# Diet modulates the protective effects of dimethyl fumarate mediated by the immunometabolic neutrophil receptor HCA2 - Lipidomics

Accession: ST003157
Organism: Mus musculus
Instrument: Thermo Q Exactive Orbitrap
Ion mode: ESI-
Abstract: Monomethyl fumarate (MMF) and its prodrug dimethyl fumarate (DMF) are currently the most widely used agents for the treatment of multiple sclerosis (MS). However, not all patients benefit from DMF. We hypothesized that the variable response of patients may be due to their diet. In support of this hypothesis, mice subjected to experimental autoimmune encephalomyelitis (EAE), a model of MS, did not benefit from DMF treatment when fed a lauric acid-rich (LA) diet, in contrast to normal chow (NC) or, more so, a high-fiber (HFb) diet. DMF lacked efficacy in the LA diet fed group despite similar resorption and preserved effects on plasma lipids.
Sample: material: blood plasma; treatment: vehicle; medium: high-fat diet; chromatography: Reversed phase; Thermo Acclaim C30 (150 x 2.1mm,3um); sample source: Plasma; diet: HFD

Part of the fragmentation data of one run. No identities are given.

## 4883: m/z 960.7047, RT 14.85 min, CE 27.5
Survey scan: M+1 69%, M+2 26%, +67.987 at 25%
[91.9780, 233]|[139.1662, 63]|[219.8496, 76]|[279.2333, 999]|[283.2643, 296]|[430.0717, 66]|[724.2089, 81]|[801.8044, 79]|[809.1741, 76]|[907.0411, 84]

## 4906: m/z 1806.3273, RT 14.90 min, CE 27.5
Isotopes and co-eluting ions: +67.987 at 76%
[125.3569, 82]|[155.9482, 93]|[210.4371, 112]|[212.2241, 132]|[225.7865, 139]|[233.4745, 113]|[410.3726, 148]|[797.6580, 999]|[798.6639, 449]

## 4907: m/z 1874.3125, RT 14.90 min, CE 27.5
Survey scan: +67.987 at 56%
[147.5995, 135]|[151.9037, 145]|[166.8337, 159]|[180.7422, 150]|[187.2176, 163]|[209.6839, 160]|[222.0367, 160]|[231.1254, 212]|[245.3959, 188]|[611.3855, 226]|[615.3020, 267]|[797.6509, 999]|[798.6647, 291]|[1575.5087, 287]

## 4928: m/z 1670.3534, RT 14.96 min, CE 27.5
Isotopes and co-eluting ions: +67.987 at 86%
[115.0338, 48]|[168.0439, 132]|[229.7579, 49]|[797.6536, 999]|[798.6588, 667]|[836.6110, 84]|[839.3293, 80]|[1454.2760, 80]

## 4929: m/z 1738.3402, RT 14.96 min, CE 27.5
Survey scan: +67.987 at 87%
[141.2637, 82]|[164.0108, 86]|[188.5716, 94]|[199.1168, 92]|[212.9323, 91]|[220.1171, 100]|[580.7031, 138]|[797.6558, 999]|[798.6511, 357]|[1509.3545, 200]|[1540.6102, 175]

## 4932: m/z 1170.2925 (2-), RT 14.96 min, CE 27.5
[164.3793, 694]|[170.1966, 630]|[209.2036, 761]|[244.5310, 830]|[269.0781, 783]|[274.8553, 760]|[275.8899, 799]|[524.1232, 948]|[571.1614, 999]

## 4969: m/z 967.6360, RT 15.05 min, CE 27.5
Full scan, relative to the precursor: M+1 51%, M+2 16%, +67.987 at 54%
[91.9737, 86]|[112.9872, 999]|[180.9733, 25]|[224.9288, 24]|[410.9138, 21]|[446.4953, 20]|[574.4577, 22]|[679.2380, 20]|[771.6370, 157]

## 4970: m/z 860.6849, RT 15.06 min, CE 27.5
[91.9731, 79]|[91.9789, 79]|[168.0445, 131]|[169.0479, 42]|[224.0700, 50]|[283.2644, 324]|[309.2806, 999]|[337.3127, 46]|[466.9039, 38]|[502.1468, 38]|[508.3495, 43]|[535.7422, 39]|[639.7032, 39]|[660.5809, 44]|[730.8518, 46]|[800.6622, 370]

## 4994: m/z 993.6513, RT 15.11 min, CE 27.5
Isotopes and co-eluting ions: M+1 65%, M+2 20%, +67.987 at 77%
[91.9729, 235]|[93.0308, 68]|[112.9872, 999]|[316.8904, 76]|[797.6602, 186]

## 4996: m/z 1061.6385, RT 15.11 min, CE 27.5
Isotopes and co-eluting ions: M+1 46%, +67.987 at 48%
[81.0660, 85]|[91.9733, 310]|[112.9873, 999]|[113.1410, 78]|[144.1705, 84]|[225.2171, 99]|[414.4773, 94]|[569.6698, 103]

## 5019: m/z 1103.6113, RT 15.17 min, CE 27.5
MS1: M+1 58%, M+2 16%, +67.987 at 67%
[91.9737, 177]|[112.9872, 999]|[120.0739, 33]|[146.0182, 37]|[180.9736, 157]|[221.1553, 53]|[236.1062, 128]|[248.9608, 106]|[293.1767, 42]|[451.2073, 36]|[708.9639, 39]|[771.6337, 65]|[962.0337, 41]

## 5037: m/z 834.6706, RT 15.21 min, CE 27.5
[78.9596, 25]|[91.9735, 112]|[91.9799, 40]|[101.0233, 21]|[110.9600, 21]|[168.0443, 130]|[255.2335, 44]|[283.2330, 39]|[283.2643, 999]|[311.2975, 42]|[764.2026, 29]|[773.6445, 32]|[774.6513, 246]

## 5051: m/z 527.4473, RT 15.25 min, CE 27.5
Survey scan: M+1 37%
[51.9377, 7]|[91.9744, 28]|[94.8814, 8]|[151.0584, 11]|[157.1386, 9]|[160.0596, 9]|[164.8608, 10]|[297.0555, 11]|[527.4473, 999]

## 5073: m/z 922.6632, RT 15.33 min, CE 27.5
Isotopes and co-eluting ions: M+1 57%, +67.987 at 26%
[91.9748, 687]|[93.0765, 132]|[112.9873, 999]|[192.0455, 180]|[399.1979, 164]|[839.3276, 176]

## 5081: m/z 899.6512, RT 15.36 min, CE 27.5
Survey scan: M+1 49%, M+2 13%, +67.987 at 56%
[89.0252, 105]|[91.9733, 139]|[112.9871, 999]|[347.0721, 52]|[712.1631, 57]|[722.2490, 57]|[749.1036, 56]|[771.6371, 149]

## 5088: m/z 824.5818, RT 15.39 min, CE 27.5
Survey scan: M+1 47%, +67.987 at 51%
[59.9228, 24]|[71.9972, 27]|[91.9753, 149]|[242.8037, 29]|[261.7225, 27]|[279.2332, 999]|[297.0931, 31]|[494.3637, 98]|[756.5919, 53]

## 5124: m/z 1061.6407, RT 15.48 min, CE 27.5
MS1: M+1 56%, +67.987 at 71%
[91.9750, 266]|[112.9871, 999]|[115.8869, 50]|[180.9746, 87]|[952.5710, 57]

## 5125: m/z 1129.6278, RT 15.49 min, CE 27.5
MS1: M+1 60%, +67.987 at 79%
[91.9717, 137]|[91.9780, 237]|[92.9771, 56]|[112.9871, 999]|[113.0692, 52]|[180.9745, 140]|[236.9589, 64]|[248.9608, 85]|[432.3033, 67]|[507.2877, 71]|[782.5302, 66]

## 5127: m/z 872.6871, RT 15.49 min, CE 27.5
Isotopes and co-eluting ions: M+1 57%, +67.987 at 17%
[61.0715, 74]|[82.0487, 79]|[89.0251, 999]|[90.8589, 80]|[91.9772, 291]|[160.8189, 78]|[329.2486, 203]|[798.6602, 159]|[812.6624, 158]

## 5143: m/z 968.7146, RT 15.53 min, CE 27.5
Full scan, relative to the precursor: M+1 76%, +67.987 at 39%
[91.9765, 776]|[109.8649, 157]|[112.9877, 416]|[191.8132, 165]|[293.2827, 179]|[303.2344, 999]|[539.1069, 192]|[750.5468, 248]|[876.5312, 190]|[940.0410, 176]

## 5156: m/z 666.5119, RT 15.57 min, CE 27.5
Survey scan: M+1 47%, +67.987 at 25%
[67.9254, 126]|[78.9594, 223]|[91.9737, 393]|[106.0165, 122]|[152.9973, 425]|[168.1392, 150]|[241.2181, 999]|[288.2929, 361]|[377.2125, 192]|[395.2224, 153]

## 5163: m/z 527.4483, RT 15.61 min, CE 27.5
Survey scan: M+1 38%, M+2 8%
[58.6045, 10]|[58.6078, 50]|[527.4474, 999]

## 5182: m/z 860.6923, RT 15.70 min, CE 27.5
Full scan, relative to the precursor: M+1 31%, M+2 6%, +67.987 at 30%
[79.9474, 125]|[91.9771, 999]|[168.0440, 447]|[281.2488, 255]|[292.3265, 170]|[303.2333, 216]|[316.7404, 182]|[375.0587, 201]|[800.6675, 979]

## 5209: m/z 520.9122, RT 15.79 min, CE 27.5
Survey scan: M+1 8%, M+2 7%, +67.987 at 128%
[54.0140, 311]|[62.9388, 309]|[91.9732, 999]|[91.9785, 756]|[107.8794, 373]|[112.9867, 610]|[352.9479, 387]|[491.6543, 406]

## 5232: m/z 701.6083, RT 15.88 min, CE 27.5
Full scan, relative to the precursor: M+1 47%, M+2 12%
[61.9882, 999]|[91.9737, 240]|[119.1611, 73]|[138.0556, 91]|[411.4213, 79]

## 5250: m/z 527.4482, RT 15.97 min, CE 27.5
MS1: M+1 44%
[60.9112, 38]|[91.9717, 73]|[91.9779, 150]|[151.1746, 39]|[167.1842, 39]|[235.7384, 38]|[377.7899, 43]|[527.4476, 999]

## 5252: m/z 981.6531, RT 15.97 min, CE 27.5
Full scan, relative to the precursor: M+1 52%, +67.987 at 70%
[91.9757, 95]|[112.9872, 999]|[168.0446, 50]|[180.9738, 43]|[603.4874, 24]|[785.6594, 183]

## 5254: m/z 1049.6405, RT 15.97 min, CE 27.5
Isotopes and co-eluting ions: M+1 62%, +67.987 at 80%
[91.9738, 109]|[112.9871, 999]|[180.9737, 94]|[426.8908, 28]|[463.3898, 30]|[653.5482, 32]|[758.0656, 34]|[785.6544, 54]

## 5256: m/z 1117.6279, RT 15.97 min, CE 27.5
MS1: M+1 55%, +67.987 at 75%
[91.9714, 66]|[91.9777, 170]|[112.9870, 999]|[180.9743, 203]|[248.9602, 134]|[262.7183, 41]|[399.9700, 38]|[419.2428, 40]|[809.0953, 45]

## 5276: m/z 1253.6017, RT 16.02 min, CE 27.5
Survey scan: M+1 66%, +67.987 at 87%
[91.9729, 298]|[91.9791, 120]|[112.9872, 999]|[129.1292, 58]|[180.9739, 336]|[248.9615, 373]|[316.9475, 65]|[321.7313, 66]|[369.0157, 67]|[390.6946, 61]|[394.0623, 74]|[475.2455, 65]|[857.9783, 72]|[945.8251, 68]

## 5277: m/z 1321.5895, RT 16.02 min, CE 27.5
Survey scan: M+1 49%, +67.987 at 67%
[91.9744, 806]|[112.9871, 999]|[180.9749, 182]|[248.9611, 481]|[291.8154, 121]|[314.2646, 129]|[316.9459, 137]|[409.4980, 107]|[594.6867, 124]|[716.2828, 138]|[806.6327, 132]|[889.9761, 130]|[1002.2214, 135]

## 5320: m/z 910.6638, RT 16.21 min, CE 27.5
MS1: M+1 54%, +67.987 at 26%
[91.9726, 304]|[91.9784, 286]|[112.9873, 999]|[214.8515, 133]|[327.8960, 130]|[413.4163, 165]|[446.0363, 138]|[609.6321, 161]

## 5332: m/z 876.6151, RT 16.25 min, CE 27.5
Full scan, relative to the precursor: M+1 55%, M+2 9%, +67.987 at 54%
[62.0063, 86]|[91.9715, 173]|[91.9778, 332]|[98.1183, 98]|[273.1989, 119]|[331.2650, 999]|[494.3638, 168]|[550.1885, 122]|[745.0518, 109]

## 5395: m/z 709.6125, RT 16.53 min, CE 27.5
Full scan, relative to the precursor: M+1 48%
[61.9883, 999]|[91.9716, 68]|[91.9766, 223]|[527.2126, 66]

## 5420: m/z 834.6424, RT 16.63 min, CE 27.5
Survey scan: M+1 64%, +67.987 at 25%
[75.1089, 268]|[91.9727, 987]|[91.9788, 689]|[177.9829, 324]|[232.1009, 306]|[303.2327, 999]|[316.0028, 319]|[325.3360, 308]|[357.2816, 538]|[681.2061, 390]

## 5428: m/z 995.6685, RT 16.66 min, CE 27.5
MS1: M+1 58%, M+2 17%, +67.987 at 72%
[91.9732, 86]|[112.9871, 999]|[126.0439, 30]|[168.0444, 38]|[180.9744, 51]|[214.8008, 26]|[254.9498, 28]|[799.6733, 142]

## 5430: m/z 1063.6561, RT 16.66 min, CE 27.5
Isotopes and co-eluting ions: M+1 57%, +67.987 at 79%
[91.9749, 165]|[111.9163, 26]|[112.9871, 999]|[127.8641, 27]|[180.9742, 85]|[418.9293, 32]|[517.1591, 33]|[565.5424, 29]|[799.6549, 26]|[879.8861, 31]|[1044.7933, 29]

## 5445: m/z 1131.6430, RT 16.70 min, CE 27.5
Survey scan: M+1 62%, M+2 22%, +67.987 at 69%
[91.9738, 78]|[94.8929, 20]|[111.0597, 22]|[112.9872, 999]|[144.1375, 21]|[180.9738, 184]|[248.9609, 125]|[464.1978, 23]|[503.9772, 25]|[525.7714, 25]|[552.0262, 30]|[693.4307, 26]|[970.3790, 27]

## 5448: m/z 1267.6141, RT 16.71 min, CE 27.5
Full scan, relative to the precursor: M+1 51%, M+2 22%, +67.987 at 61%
[91.9765, 164]|[112.9872, 999]|[180.9742, 317]|[248.9611, 409]|[282.9609, 60]|[483.4136, 55]|[573.4386, 64]|[579.3616, 67]|[1245.2422, 64]

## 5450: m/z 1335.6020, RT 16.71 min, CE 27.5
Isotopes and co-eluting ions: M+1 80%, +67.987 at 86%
[112.9873, 999]|[180.9742, 248]|[221.1184, 97]|[248.9614, 604]|[316.9474, 149]|[549.6389, 97]|[594.1066, 101]|[673.7974, 103]|[713.1521, 91]|[793.5275, 115]|[1064.9771, 124]

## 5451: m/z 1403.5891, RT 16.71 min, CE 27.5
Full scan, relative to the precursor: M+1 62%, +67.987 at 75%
[112.9871, 999]|[180.9736, 256]|[184.0355, 166]|[184.9976, 156]|[248.9608, 951]|[316.9482, 419]|[317.6818, 181]|[365.8620, 168]|[921.6080, 172]

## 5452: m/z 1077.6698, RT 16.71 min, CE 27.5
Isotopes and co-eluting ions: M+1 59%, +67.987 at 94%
[91.9763, 999]|[112.9874, 970]|[127.0032, 619]|[319.7653, 177]|[427.7794, 180]|[435.7826, 195]|[698.1962, 230]|[852.9178, 203]

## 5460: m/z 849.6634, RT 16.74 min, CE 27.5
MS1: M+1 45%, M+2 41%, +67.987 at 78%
[91.9752, 422]|[168.0445, 486]|[231.0013, 80]|[440.9156, 103]|[799.6721, 999]

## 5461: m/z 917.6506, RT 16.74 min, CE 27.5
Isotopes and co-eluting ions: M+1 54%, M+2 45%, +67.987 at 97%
[91.9726, 369]|[91.9787, 235]|[102.9579, 999]|[121.8568, 100]|[151.1929, 101]|[155.0928, 88]|[602.1201, 111]|[799.6692, 193]

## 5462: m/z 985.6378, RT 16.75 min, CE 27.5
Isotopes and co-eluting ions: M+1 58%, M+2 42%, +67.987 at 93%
[91.9765, 890]|[102.9520, 185]|[102.9579, 999]|[208.0434, 154]|[230.2509, 161]|[524.5887, 170]|[784.1386, 174]|[799.6752, 381]

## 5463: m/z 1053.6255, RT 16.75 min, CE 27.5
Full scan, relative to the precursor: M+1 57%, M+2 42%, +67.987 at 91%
[85.9780, 125]|[91.9767, 621]|[102.9580, 999]|[112.9867, 211]|[561.5515, 140]|[587.1125, 124]|[605.0080, 127]|[879.9876, 130]|[931.3738, 146]

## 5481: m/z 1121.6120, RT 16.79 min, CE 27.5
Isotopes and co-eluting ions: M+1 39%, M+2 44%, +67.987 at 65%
[91.9739, 999]|[102.9579, 886]|[112.9874, 204]|[238.9321, 286]|[546.2881, 194]|[564.5468, 214]|[717.3589, 212]|[1067.4541, 215]

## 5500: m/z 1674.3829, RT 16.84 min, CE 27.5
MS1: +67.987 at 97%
[168.0446, 104]|[176.1919, 65]|[206.4981, 72]|[206.6641, 68]|[212.5737, 80]|[317.0221, 84]|[352.3250, 74]|[799.6705, 999]|[800.9622, 95]|[991.5139, 90]

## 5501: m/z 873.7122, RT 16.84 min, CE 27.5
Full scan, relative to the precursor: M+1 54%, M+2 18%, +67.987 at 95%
[61.9883, 262]|[91.9753, 538]|[146.0309, 104]|[168.0444, 205]|[279.2327, 284]|[280.2352, 248]|[495.2384, 107]|[653.2613, 122]|[682.6382, 139]|[799.6717, 999]|[813.6645, 155]|[837.2875, 108]

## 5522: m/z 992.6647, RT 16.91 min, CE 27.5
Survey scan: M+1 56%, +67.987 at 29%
[74.9868, 120]|[91.9771, 552]|[112.9873, 999]|[211.1085, 131]|[232.7561, 149]|[265.8014, 171]|[316.7539, 179]|[540.6639, 158]|[737.6858, 143]

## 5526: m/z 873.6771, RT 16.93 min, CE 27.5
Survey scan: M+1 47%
[61.9883, 999]|[91.9731, 85]|[91.9790, 69]|[168.0440, 36]|[279.2326, 75]|[377.7897, 34]|[414.8222, 37]|[566.4475, 41]|[648.9352, 42]|[799.6723, 157]
